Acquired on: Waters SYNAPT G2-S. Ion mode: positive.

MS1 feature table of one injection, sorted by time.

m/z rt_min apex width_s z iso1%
405.260 6.95 3.4e3 17 - -
239.178 6.95 3.0e3 29 - -
453.242 6.95 2.3e3 21 - -
405.223 6.95 1.2e3 41 - -
457.178 7.00 5.5e3 17 - -
273.220 7.00 5.5e3 25 - -
281.172 7.00 5.1e3 21 - -
479.223 7.00 3.9e3 17 - -
347.182 7.00 3.4e3 46 - -
413.264 7.00 2.7e3 75 - -
389.191 7.00 2.0e3 55 - -
517.238 7.00 1.9e3 25 - -
553.292 7.00 1.8e3 17 - -
439.265 7.00 1.6e3 24 - -
363.213 7.00 1.5e3 33 - -
232.996 7.00 1.2e3 29 - -
155.085 7.09 3.9e3 71 - -
213.147 7.09 3.8e3 29 - -
537.261 7.09 2.8e3 63 - -
153.069 7.09 2.8e3 54 - -
523.284 7.09 2.3e3 13 - -
235.132 7.09 2.2e3 29 - -
399.212 7.09 1.3e3 29 - -
315.194 7.09 1.1e3 20 - -
287.161 7.15 3.6e3 45 - -
591.349 7.15 2.2e3 17 - -
467.222 7.15 1.9e3 41 - -
541.296 7.15 8.9e2 29 - -
279.231 7.23 4.9e3 20 - -
437.249 7.23 3.8e3 16 - -
395.238 7.23 2.9e3 74 - -
467.258 7.23 2.0e3 24 - -
337.235 7.23 2.0e3 12 - -
455.260 7.23 1.9e3 24 - -
481.275 7.23 1.8e3 12 - -
465.279 7.23 1.6e3 49 - -
321.203 7.23 1.1e3 29 - -
339.176 7.29 4.5e3 25 - -
505.275 7.29 1.5e3 25 - -
519.257 7.29 1.4e3 15 - -
